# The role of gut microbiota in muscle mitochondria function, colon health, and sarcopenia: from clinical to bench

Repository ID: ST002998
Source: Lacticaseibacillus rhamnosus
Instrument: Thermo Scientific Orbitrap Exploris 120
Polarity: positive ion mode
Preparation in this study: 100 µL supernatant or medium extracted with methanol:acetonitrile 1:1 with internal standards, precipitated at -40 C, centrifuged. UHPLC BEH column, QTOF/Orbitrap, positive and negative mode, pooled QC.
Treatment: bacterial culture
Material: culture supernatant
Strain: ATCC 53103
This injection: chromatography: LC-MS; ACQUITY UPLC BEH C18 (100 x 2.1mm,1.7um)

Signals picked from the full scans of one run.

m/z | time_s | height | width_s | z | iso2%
1017.7 | 102 | 8.5e5 | 9 | - | -
710.8 | 102 | 8.4e5 | 9 | - | -
738.5 | 102 | 7.8e5 | 9 | - | -
976.6 | 102 | 7.8e5 | 8 | - | -
1009.3 | 102 | 7.6e5 | 10 | - | -
1054.7 | 102 | 7.2e5 | 13 | - | -
1034.7 | 102 | 6.9e5 | 9 | - | -
1055.2 | 102 | 6.7e5 | 8 | 1 | -
713.8 | 102 | 6.1e5 | 19 | - | -
725.5 | 102 | 5.9e5 | 5 | - | -
105.1 | 102 | 5.7e5 | 3 | - | -
994.3 | 102 | 5.5e5 | 12 | 1 | -
1017.0 | 102 | 5.3e5 | 18 | - | -
182.1 | 102 | 5.2e5 | 7 | - | -
1045.7 | 102 | 5.2e5 | 7 | - | -
713.1 | 102 | 5.0e5 | 5 | - | -
782.5 | 102 | 4.9e5 | 9 | - | -
671.8 | 103 | 9.4e5 | 15 | - | -
779.3 | 103 | 8.5e5 | 8 | - | -
910.6 | 103 | 5.8e5 | 8 | - | -
998.1 | 103 | 5.8e5 | 13 | 1 | -
1046.2 | 103 | 5.3e5 | 12 | - | -
1069.2 | 104 | 3.2e6 | 9 | - | -
1069.7 | 104 | 2.2e6 | 9 | - | -
703.1 | 104 | 1.8e6 | 5 | - | -
703.5 | 104 | 1.7e6 | 9 | - | -
671.4 | 104 | 1.6e6 | 13 | - | -
1032.7 | 104 | 1.5e6 | 9 | 1 | -
956.6 | 104 | 1.4e6 | 9 | - | -
626.7 | 104 | 8.2e5 | 16 | - | -
647.8 | 104 | 5.2e5 | 17 | - | -
998.6 | 104 | 4.9e5 | 27 | - | -
1023.3 | 104 | 4.9e5 | 11 | - | -
717.8 | 105 | 1.5e6 | 7 | - | -
297.2 | 105 | 6.0e5 | 5 | - | -
1024.0 | 105 | 5.9e5 | 11 | - | -
240.1 | 105 | 5.6e5 | 3 | - | -
1024.3 | 105 | 5.3e5 | 9 | - | -
190.1 | 105 | 5.0e5 | 11 | - | -
1047.2 | 105 | 3.3e6 | 4 | - | -
187.1 | 105 | 3.0e6 | 4 | - | -
694.8 | 105 | 2.8e6 | 18 | - | -
258.1 | 105 | 2.6e6 | 8 | - | -
695.5 | 105 | 2.5e6 | 19 | - | -
694.4 | 105 | 2.2e6 | 21 | - | -
215.1 | 105 | 2.0e6 | 6 | - | -
164.1 | 105 | 2.0e6 | 7 | - | -
930.6 | 105 | 1.9e6 | 21 | - | -
671.1 | 105 | 1.8e6 | 11 | - | -
460.3 | 105 | 1.6e6 | 7 | - | -
142.0 | 105 | 1.2e6 | 4 | - | -
732.5 | 105 | 1.2e6 | 10 | - | -
79.9 | 105 | 7.5e5 | 8 | - | -
360.1 | 105 | 7.3e5 | 6 | - | -
665.1 | 105 | 7.0e5 | 7 | - | -
790.3 | 105 | 6.3e5 | 10 | - | -
343.1 | 105 | 5.8e5 | 5 | - | -
126.1 | 105 | 5.1e5 | 7 | - | -
749.5 | 105 | 4.9e5 | 6 | - | -
292.1 | 106 | 6.8e6 | 5 | 1 | -
213.1 | 106 | 4.1e6 | 5 | - | -
1068.7 | 106 | 3.3e6 | 9 | - | -
710.1 | 106 | 2.3e6 | 7 | - | -
1033.4 | 106 | 1.6e6 | 9 | - | -
314.1 | 106 | 1.5e6 | 4 | - | -
275.1 | 106 | 1.3e6 | 7 | - | -
662.1 | 106 | 9.0e5 | 10 | - | -
460.8 | 106 | 9.0e5 | 8 | - | -
1032.0 | 106 | 6.2e5 | 21 | - | -
790.6 | 106 | 6.0e5 | 8 | - | -
779.5 | 106 | 5.7e5 | 10 | - | -
728.5 | 106 | 5.3e5 | 9 | - | -
1031.3 | 106 | 5.0e5 | 7 | - | -
708.4 | 106 | 4.8e5 | 20 | - | -
209.1 | 107 | 5.4e6 | 5 | 1 | -
225.1 | 107 | 1.3e6 | 5 | - | -
735.5 | 107 | 5.9e5 | 7 | - | -
940.6 | 107 | 4.8e5 | 21 | - | -
197.1 | 108 | 5.7e6 | 5 | 1 | -
597.9 | 108 | 5.2e6 | 9 | 1 | -
555.4 | 108 | 4.0e6 | 9 | 1 | -
709.8 | 108 | 2.5e6 | 11 | - | -
555.9 | 108 | 2.4e6 | 8 | - | -
709.5 | 108 | 2.3e6 | 9 | 1 | -
299.0 | 108 | 1.9e6 | 4 | - | -
709.1 | 108 | 1.7e6 | 4 | - | -
686.1 | 108 | 1.6e6 | 9 | - | -
543.2 | 108 | 1.6e6 | 3 | - | -
641.1 | 108 | 1.1e6 | 15 | - | -
686.4 | 108 | 9.9e5 | 14 | - | -
525.3 | 108 | 9.7e5 | 9 | - | -
801.3 | 108 | 8.8e5 | 5 | - | -
626.4 | 108 | 8.7e5 | 19 | - | -
778.5 | 108 | 8.4e5 | 8 | - | -
155.2 | 108 | 8.3e5 | 4 | - | -
1048.7 | 108 | 7.5e5 | 15 | - | -
1048.4 | 108 | 7.3e5 | 7 | - | -
1032.3 | 108 | 7.3e5 | 18 | - | -
1062.0 | 108 | 7.3e5 | 11 | - | -
326.1 | 108 | 6.9e5 | 3 | - | -
1077.3 | 108 | 6.8e5 | 3 | - | -
306.1 | 108 | 6.3e5 | 4 | - | -
525.8 | 108 | 5.6e5 | 7 | - | -
81.5 | 108 | 5.5e5 | 8 | - | -
1055.7 | 108 | 5.5e5 | 9 | - | -
790.1 | 108 | 5.0e5 | 11 | 1 | -
801.7 | 108 | 4.9e5 | 5 | - | -
1091.2 | 109 | 2.0e6 | 11 | 1 | -
1090.7 | 109 | 1.7e6 | 13 | 1 | -
224.1 | 109 | 1.5e6 | 4 | - | -
1062.7 | 109 | 1.0e6 | 9 | - | -
1000.6 | 109 | 9.6e5 | 6 | 1 | -
725.1 | 109 | 9.0e5 | 10 | - | -
324.2 | 109 | 6.7e5 | 7 | - | -
312.1 | 109 | 3.6e6 | 5 | - | -
305.1 | 109 | 1.8e6 | 9 | - | -
222.1 | 109 | 1.7e6 | 7 | - | -
207.1 | 109 | 1.1e6 | 5 | - | -
267.1 | 109 | 8.1e5 | 7 | - | -
372.1 | 109 | 7.9e5 | 3 | - | -
245.2 | 109 | 7.2e5 | 15 | - | -
160.1 | 109 | 6.6e5 | 29 | - | -
334.1 | 109 | 6.2e5 | 5 | - | -
801.0 | 109 | 4.9e5 | 11 | - | -
724.5 | 110 | 2.1e6 | 7 | - | -
180.1 | 110 | 7.6e5 | 5 | - | -
800.6 | 110 | 4.9e5 | 9 | - | -
724.8 | 111 | 1.6e6 | 13 | - | -
700.8 | 111 | 1.4e6 | 8 | - | -
178.1 | 111 | 1.2e6 | 17 | - | -
223.1 | 111 | 1.1e6 | 4 | - | -
1076.7 | 111 | 9.7e5 | 5 | 1 | -
1077.0 | 111 | 7.9e5 | 6 | 1 | -
701.1 | 111 | 7.5e5 | 15 | - | -
254.1 | 111 | 7.3e5 | 10 | - | -
676.8 | 111 | 7.1e5 | 11 | - | -
205.1 | 111 | 7.8e6 | 5 | 1 | -
748.5 | 111 | 6.8e6 | 11 | - | -
227.0 | 111 | 2.6e6 | 5 | - | -
482.3 | 111 | 2.3e6 | 9 | - | -
724.1 | 111 | 2.0e6 | 5 | - | -
931.1 | 111 | 1.8e6 | 16 | - | -
407.2 | 111 | 1.7e6 | 7 | - | -
723.8 | 111 | 1.6e6 | 16 | - | -
1113.2 | 111 | 1.4e6 | 7 | 1 | -
952.6 | 111 | 1.4e6 | 18 | 1 | -
482.8 | 111 | 1.1e6 | 9 | - | -
375.2 | 111 | 1.1e6 | 3 | - | -
975.6 | 111 | 1.0e6 | 33 | - | -
141.1 | 111 | 9.6e5 | 5 | - | -
144.1 | 111 | 9.0e5 | 4 | - | -
1062.4 | 111 | 9.0e5 | 9 | - | -
695.1 | 111 | 7.4e5 | 5 | - | -
1077.4 | 111 | 7.2e5 | 5 | 1 | -
753.1 | 111 | 6.9e5 | 7 | - | -
812.3 | 111 | 6.8e5 | 11 | - | -
1063.0 | 111 | 6.3e5 | 14 | - | -
801.5 | 111 | 6.3e5 | 11 | - | -
762.8 | 112 | 6.6e6 | 14 | 1 | -
762.5 | 112 | 5.6e6 | 14 | 1 | -
619.4 | 112 | 4.8e6 | 8 | 1 | -
619.9 | 112 | 3.3e6 | 7 | 1 | -
272.1 | 112 | 3.2e6 | 7 | - | -
577.4 | 112 | 1.9e6 | 7 | 1 | -
739.1 | 112 | 1.5e6 | 9 | 1 | -
953.1 | 112 | 1.4e6 | 17 | - | -
1112.7 | 112 | 1.4e6 | 6 | 1 | -
739.5 | 112 | 1.3e6 | 9 | - | -
319.1 | 112 | 1.2e6 | 3 | - | -
975.1 | 112 | 1.2e6 | 14 | - | -
577.9 | 112 | 1.1e6 | 7 | - | -
715.5 | 112 | 1.1e6 | 8 | - | -
547.3 | 112 | 1.1e6 | 7 | - | -
318.2 | 112 | 9.6e5 | 4 | - | -
1091.3 | 112 | 8.7e5 | 4 | - | -
823.3 | 112 | 7.7e5 | 7 | - | -
1135.2 | 112 | 7.6e5 | 15 | - | -
812.1 | 112 | 7.1e5 | 9 | 1 | -
739.8 | 112 | 7.1e5 | 6 | - | -
812.5 | 112 | 6.4e5 | 6 | - | -
323.1 | 112 | 6.3e5 | 4 | - | -
587.6 | 112 | 6.2e5 | 9 | - | -
1106.7 | 112 | 6.0e5 | 4 | - | -
768.5 | 112 | 5.9e5 | 9 | - | -
823.0 | 112 | 5.7e5 | 10 | 1 | -
547.8 | 112 | 5.5e5 | 9 | - | -
821.2 | 112 | 5.3e5 | 4 | - | -
70.1 | 113 | 3.3e6 | 4 | - | -
259.1 | 113 | 2.9e6 | 4 | - | -
120.1 | 113 | 1.5e6 | 6 | - | -
296.1 | 113 | 1.4e6 | 5 | - | -
84.1 | 113 | 1.1e6 | 38 | - | -
452.8 | 113 | 1.1e6 | 15 | - | -
97.1 | 113 | 8.6e5 | 3 | - | -
100.1 | 113 | 8.0e5 | 3 | - | -
247.1 | 113 | 6.8e5 | 7 | - | -
273.1 | 113 | 1.8e6 | 5 | - | -
211.1 | 114 | 6.2e6 | 5 | 1 | -
763.2 | 114 | 4.9e6 | 10 | - | -
504.3 | 114 | 3.2e6 | 8 | 1 | -
